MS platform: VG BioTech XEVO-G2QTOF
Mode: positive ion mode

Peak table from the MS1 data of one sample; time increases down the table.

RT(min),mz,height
12.67,359.245,3.0e2
12.67,375.216,5.1e2
12.67,187.128,3.1e2
12.68,289.139,2.6e2
12.68,245.116,6.3e2
12.68,233.080,3.2e2
12.68,273.110,2.7e2
12.68,190.914,3.7e2
12.68,547.355,3.0e2
12.69,190.910,4.9e2
12.69,249.209,2.8e2
12.69,229.144,5.9e2
12.69,206.887,4.4e2
12.69,290.845,2.9e2
12.70,101.071,4.1e2
12.70,233.085,2.8e2
12.70,290.850,3.7e2
12.71,233.079,5.0e2
12.71,375.213,4.5e2
12.71,170.096,3.6e2
12.71,171.150,4.2e2
12.71,287.170,3.8e2
12.71,249.207,3.7e2
12.71,422.310,3.0e2
12.71,422.304,3.5e2
12.72,331.211,2.8e2
12.73,375.225,3.7e2
12.73,206.887,6.4e2
12.73,170.098,3.7e2
12.73,408.371,3.4e2
12.73,249.202,4.9e2
12.73,171.148,4.1e2
12.73,215.128,3.8e2
12.73,229.140,3.1e2
12.74,375.219,3.7e2
12.74,139.916,4.4e2
12.74,231.100,4.0e2
12.74,750.533,4.0e2
12.74,273.168,6.0e2
12.74,280.247,4.0e2
12.74,391.283,3.3e2
12.75,229.144,4.8e2
12.75,101.071,6.0e2
12.75,280.100,3.2e2
12.75,231.101,3.2e2
12.75,245.116,6.2e2
12.75,171.151,5.2e2
12.75,258.903,3.8e2
12.75,430.249,3.2e2
12.75,215.127,3.9e2
12.75,103.955,2.9e2
12.76,368.310,6.5e2
12.76,171.148,3.9e2
12.76,206.888,6.5e2
12.76,251.185,3.2e2
12.76,327.196,3.2e2
12.76,229.138,2.8e2
12.76,124.924,2.8e2
12.76,764.547,2.7e2
12.77,429.236,5.3e2
12.77,289.140,3.6e2
12.77,429.241,5.8e2
12.77,174.129,4.1e2
12.77,233.081,4.0e2
12.77,171.150,3.6e2
12.77,238.203,3.2e2
12.77,338.343,2.7e2
12.77,249.209,4.7e2
12.77,280.251,3.5e2
12.77,408.366,4.2e2
12.78,182.025,5.6e2
12.78,286.910,5.2e2
12.78,132.532,5.0e2
12.78,186.017,4.9e2
12.78,101.964,4.2e2
12.78,462.820,4.0e2
12.78,103.957,5.5e2
12.78,125.973,5.2e2
12.78,105.954,3.1e2
12.78,116.070,2.8e2
12.78,226.015,5.8e2
12.78,158.096,5.0e2
12.78,244.023,3.5e2
12.78,453.789,6.2e2
12.79,250.864,3.8e2
12.79,315.930,3.1e2
12.79,332.917,6.1e2
12.79,295.884,5.8e2
12.79,158.985,4.8e2
12.79,151.037,4.1e2
12.79,354.932,4.1e2
12.79,274.902,3.5e2
12.79,265.893,2.8e2
12.79,182.020,2.7e2
12.79,153.962,6.2e2
12.79,273.897,5.2e2
12.79,167.012,3.7e2
12.79,306.905,5.1e2
12.79,263.897,4.5e2
12.79,159.005,4.4e2
